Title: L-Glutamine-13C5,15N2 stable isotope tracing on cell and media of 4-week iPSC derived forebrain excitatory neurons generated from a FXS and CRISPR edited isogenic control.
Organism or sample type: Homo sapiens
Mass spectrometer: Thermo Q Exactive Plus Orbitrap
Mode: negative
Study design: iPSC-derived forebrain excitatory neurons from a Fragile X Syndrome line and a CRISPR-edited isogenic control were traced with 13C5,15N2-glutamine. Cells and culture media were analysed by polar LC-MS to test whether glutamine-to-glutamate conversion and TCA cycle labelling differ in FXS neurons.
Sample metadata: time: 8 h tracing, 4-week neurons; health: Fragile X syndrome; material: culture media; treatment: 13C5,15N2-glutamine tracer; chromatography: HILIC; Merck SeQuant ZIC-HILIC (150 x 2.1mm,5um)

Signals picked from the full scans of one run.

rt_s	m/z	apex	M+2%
754	108.055	3.6e5	-
754	166.061	3.5e5	-
754	190.073	3.2e5	-
754	138.030	3.0e5	-
754	114.018	3.0e5	-
754	113.034	3.0e5	-
754	140.045	2.8e5	-
754	76.003	2.2e5	-
754	118.004	2.0e5	-
754	151.062	2.0e5	-
754	104.024	2.0e5	-
754	203.093	1.8e5	-
754	137.046	1.7e5	-
754	177.041	1.7e5	-
754	97.003	1.7e5	-
754	79.029	1.6e5	-
754	126.030	1.6e5	-
754	199.073	1.3e5	-
754	189.041	1.2e5	-
754	141.030	1.2e5	-
755	78.958	6.7e5	-
755	76.987	3.8e5	-
761	76.969	4.5e5	-
763	194.905	9.4e5	-
763	107.035	5.0e5	-
763	216.928	1.5e5	-
763	147.067	1.2e5	-
764	325.185	1.8e5	-
764	195.905	1.7e5	-
764	170.996	1.7e5	-
764	96.976	1.5e5	-
764	272.884	1.3e5	-
769	95.979	2.3e5	-
773	78.958	5.9e5	-
774	74.992	1.6e5	-
776	136.051	4.1e5	-
777	293.064	1.8e5	-
779	179.124	2.6e5	-
780	91.029	8.4e5	-
780	131.082	7.5e5	-
780	131.035	5.9e5	-
780	157.051	3.7e5	-
780	130.040	3.4e5	-
780	90.008	3.4e5	-
780	195.086	3.1e5	-
780	93.008	2.2e5	-
780	186.078	2.1e5	-
780	187.062	1.9e5	-
780	107.043	1.8e5	-
780	119.024	1.7e5	-
780	173.957	1.7e5	-
780	160.051	1.7e5	-
780	150.030	1.5e5	-
780	146.035	1.4e5	-
780	164.046	1.4e5	-
780	198.078	1.3e5	-
780	214.073	1.3e5	-
780	174.954	1.2e5	-
782	154.946	5.2e5	-
782	76.969	5.0e5	-
782	232.925	2.1e5	-
782	240.871	1.3e5	-
784	115.075	6.0e5	-
789	136.051	9.1e5	-
790	78.958	6.0e5	-
792	116.927	8.5e5	-
796	76.003	2.0e5	-
798	82.040	8.3e5	-
798	94.003	3.9e5	-
798	76.987	3.6e5	-
798	115.014	1.5e5	-
802	117.020	5.7e5	-
802	228.089	4.7e5	-
802	225.089	4.1e5	23
802	230.105	3.2e5	-
802	255.100	2.9e5	-
802	226.073	2.8e5	-
802	243.100	2.7e5	-
802	241.084	2.5e5	-
802	229.084	2.5e5	-
802	232.084	2.5e5	-
802	240.089	2.2e5	-
802	220.084	2.2e5	-
802	242.105	2.1e5	-
802	230.068	2.1e5	-
802	146.046	2.1e5	-
802	244.084	2.0e5	-
802	237.089	2.0e5	-
802	267.100	1.9e5	-
802	246.100	1.9e5	-
802	135.038	1.8e5	-
802	206.068	1.8e5	-
802	253.084	1.8e5	6
802	224.094	1.8e5	37
802	227.068	1.7e5	-
802	201.089	1.6e5	-
802	258.100	1.6e5	-
802	269.116	1.6e5	-
802	221.068	1.5e5	-
802	133.065	1.5e5	-
802	227.105	1.5e5	-
802	234.099	1.5e5	-
802	256.084	1.5e5	-
802	223.074	1.4e5	-
802	257.116	1.4e5	-
802	231.089	1.4e5	-
802	213.186	1.2e5	-
802	278.116	1.2e5	-
802	141.020	1.2e5	-
805	112.936	3.8e5	-
815	117.020	4.4e5	-
816	158.943	1.8e5	-
819	223.074	2.0e5	-
819	84.027	1.9e5	-
819	282.111	1.6e5	-
819	71.012	1.4e5	-
819	256.095	1.2e5	-
822	255.100	3.0e5	-
822	267.100	2.0e5	-
822	227.105	2.0e5	-
822	223.074	1.9e5	-
822	141.020	1.8e5	-
822	280.096	1.3e5	-
822	238.085	1.3e5	-
822	227.094	1.3e5	-
822	238.073	1.2e5	-
824	146.071	7.3e5	-
824	160.062	4.0e5	-
824	118.004	3.5e5	-
824	165.077	3.5e5	-
824	199.073	3.0e5	-
824	219.088	2.8e5	-
824	148.062	2.7e5	-
824	170.046	2.7e5	-
824	93.045	1.8e5	-
824	134.054	1.3e5	-
824	176.941	1.2e5	-
825	173.082	6.8e5	-
825	184.062	6.6e5	-
825	117.020	6.0e5	-
825	188.057	5.7e5	-
825	147.030	5.5e5	-
825	176.046	4.5e5	-
825	158.035	4.5e5	-
825	212.094	4.1e5	-
825	155.035	3.7e5	-
825	241.084	3.5e5	-
825	169.051	3.4e5	-
825	226.073	3.3e5	-
825	243.100	3.3e5	-
825	162.030	3.2e5	-
825	176.082	3.1e5	-
825	230.105	3.1e5	-
825	180.077	3.0e5	-
825	237.089	2.8e5	5
825	240.089	2.7e5	-
825	117.045	2.5e5	-
825	108.044	2.4e5	-
825	146.046	2.3e5	-
825	242.105	2.3e5	-
825	246.100	2.1e5	-
825	97.003	2.1e5	-
825	194.057	2.0e5	-
825	259.095	2.0e5	-
825	224.094	1.9e5	-
825	231.089	1.9e5	-
825	187.073	1.8e5	-
825	95.060	1.8e5	-
825	221.068	1.7e5	-
825	141.066	1.7e5	-
825	188.046	1.7e5	-
825	269.116	1.7e5	-
825	227.068	1.7e5	-
825	271.095	1.5e5	-
825	251.105	1.5e5	-
825	268.096	1.4e5	-
825	137.071	1.4e5	-
825	254.105	1.4e5	-
825	222.078	1.3e5	-
825	239.069	1.2e5	-
826	172.062	1.0e6	-
826	202.073	9.8e5	-
826	173.046	9.8e5	-
826	137.035	9.6e5	-
826	161.046	9.0e5	-
826	144.056	8.7e5	-
826	116.024	8.6e5	-
826	177.077	8.3e5	-
826	198.078	7.8e5	-
826	164.046	7.7e5	-
826	190.073	6.8e5	-
826	166.061	6.3e5	-
826	120.019	6.3e5	-
826	138.030	6.1e5	-
826	191.057	5.7e5	-
826	108.055	5.3e5	-
826	174.067	5.2e5	-
826	205.073	5.1e5	-
826	210.078	4.9e5	-
826	135.030	4.8e5	-
826	185.083	4.7e5	-
826	89.013	4.5e5	-
826	200.057	4.2e5	-
826	196.062	4.2e5	-
826	183.067	4.1e5	-
826	199.062	4.0e5	-
826	200.094	4.0e5	-
826	213.089	3.9e5	-
826	203.093	3.7e5	-
826	151.062	3.6e5	-
826	119.060	3.6e5	-
826	142.040	3.6e5	-
826	156.056	3.5e5	-
826	172.051	3.4e5	-
826	176.057	3.4e5	-
826	213.078	3.0e5	-
826	218.068	2.8e5	-
826	189.041	2.5e5	-
826	188.094	2.4e5	-
826	174.041	2.2e5	-
826	192.077	2.2e5	-
826	186.067	2.0e5	-
826	218.104	1.8e5	-
826	136.014	1.8e5	-
826	197.058	1.8e5	-
826	126.019	1.7e5	-
826	201.089	1.7e5	-
826	153.066	1.7e5	-
826	168.077	1.6e5	-
826	229.073	1.6e5	-
826	181.051	1.6e5	-
826	96.044	1.5e5	-
826	165.066	1.5e5	-
826	283.095	1.4e5	-
826	195.067	1.3e5	-
826	129.045	1.2e5	-
826	192.089	1.2e5	-
826	201.041	1.2e5	-
828	152.046	7.2e5	-
828	115.075	6.5e5	-
828	193.072	4.7e5	-
828	137.046	3.9e5	-
828	164.082	3.8e5	-
828	162.078	3.8e5	-
828	154.061	3.7e5	-
828	110.043	3.6e5	-
828	135.019	3.6e5	-
828	211.073	3.4e5	-
828	185.046	3.2e5	-
828	143.036	3.2e5	-
828	147.055	2.6e5	-
828	230.068	2.5e5	-
828	164.057	2.0e5	-
828	167.057	2.0e5	-
828	109.003	1.8e5	-
828	204.052	1.5e5	-
828	212.075	1.5e5	-
828	139.014	1.5e5	-
828	156.041	1.5e5	-
828	154.025	1.2e5	-
828	207.052	1.2e5	-
829	76.969	5.1e5	-
829	72.008	1.2e5	-
832	146.035	8.6e5	-
832	97.039	7.6e5	-
832	123.019	6.4e5	-
832	150.030	6.3e5	-
832	94.003	5.9e5	-
832	139.050	5.6e5	-
832	117.020	5.3e5	-
832	151.050	5.0e5	-
832	113.034	5.0e5	-
832	94.029	4.8e5	-
832	140.046	4.8e5	-
832	110.024	4.4e5	-
832	132.019	4.3e5	-
832	96.055	3.9e5	-
832	135.067	3.7e5	-
832	98.035	3.3e5	-
832	165.041	2.5e5	-
832	123.030	2.4e5	-
832	79.029	2.4e5	-
832	212.057	2.4e5	-
832	178.073	2.4e5	-
832	126.030	2.3e5	-
832	168.041	2.3e5	-
832	153.030	2.3e5	-
832	149.054	2.3e5	-
832	182.056	2.0e5	-
832	119.035	2.0e5	-
832	180.041	1.9e5	-
832	258.100	1.8e5	-
832	217.084	1.7e5	-
832	167.045	1.6e5	-
832	124.014	1.6e5	-
832	252.100	1.5e5	-
832	187.098	1.4e5	-
832	152.082	1.4e5	-
832	139.061	1.4e5	-
832	127.014	1.3e5	-
832	72.992	1.3e5	-
832	165.030	1.2e5	-
832	235.084	1.2e5	-
834	125.035	9.4e5	-
834	133.040	8.7e5	-
834	111.019	8.1e5	-
834	138.066	6.7e5	-
834	135.055	6.2e5	-
834	111.055	6.0e5	-
834	96.008	4.9e5	-
834	134.071	4.7e5	-
834	174.078	4.3e5	-
834	161.082	4.1e5	-
834	204.089	3.7e5	-
834	177.041	3.5e5	-
834	191.093	3.4e5	-
834	76.003	3.2e5	-
834	158.071	3.2e5	-
834	104.024	2.9e5	-
834	207.088	2.4e5	-
834	84.019	2.4e5	-
834	115.014	2.3e5	-
834	141.030	2.3e5	-
834	94.040	2.2e5	-
834	115.050	2.0e5	-
834	155.045	2.0e5	-
834	206.068	1.8e5	-
834	149.082	1.8e5	-
835	74.992	2.0e5	-
835	164.071	1.5e5	-
837	201.078	7.1e5	-
837	253.085	2.4e5	-
837	100.003	2.1e5	-
837	106.048	1.9e5	-
837	176.065	1.6e5	-
837	149.071	1.5e5	-
837	92.013	1.4e5	-
837	298.106	1.3e5	-
837	201.041	1.3e5	-
837	156.031	1.2e5	-
837	140.034	1.2e5	-
837	226.110	1.2e5	-
837	151.070	1.2e5	-
838	76.987	3.2e5	-
838	73.016	1.8e5	-
838	123.044	1.2e5	-
839	133.065	1.3e5	-
842	117.020	5.6e5	-
842	182.047	2.9e5	-
842	244.084	2.9e5	-
842	220.084	2.2e5	-
842	158.054	1.9e5	-
842	234.099	1.7e5	-
842	216.052	1.4e5	-
842	294.111	1.3e5	-
848	117.019	6.0e5	-
848	174.030	1.4e5	-
850	216.089	7.0e5	-
850	214.073	6.8e5	-
850	158.046	6.2e5	-
850	178.061	5.9e5	-
850	228.089	5.4e5	-
850	159.030	4.3e5	-
850	108.038	4.0e5	-
850	225.089	3.9e5	-
850	232.084	3.6e5	3
850	149.035	3.6e5	-
850	203.057	3.5e5	-
850	133.059	3.5e5	-
850	190.062	3.4e5	-
850	217.073	3.2e5	-
850	229.084	2.9e5	-
850	115.029	2.7e5	-
850	215.093	2.7e5	-
850	144.019	2.4e5	-
850	239.105	2.3e5	-
850	163.050	2.2e5	-
850	119.035	2.2e5	-
850	115.014	1.9e5	-
850	257.116	1.8e5	-
850	197.083	1.8e5	-
850	215.057	1.8e5	-
850	215.068	1.7e5	-
850	216.052	1.6e5	-
850	256.084	1.6e5	-
850	231.100	1.5e5	-
850	119.043	1.5e5	-
850	112.003	1.5e5	-
850	131.043	1.5e5	-
850	242.068	1.4e5	-
850	264.101	1.4e5	-
850	273.111	1.4e5	-
850	195.052	1.4e5	-
850	281.116	1.4e5	-
850	171.030	1.3e5	-
850	107.060	1.3e5	-
850	257.079	1.3e5	-
850	125.071	1.3e5	-
850	156.041	1.3e5	-
850	285.111	1.3e5	-
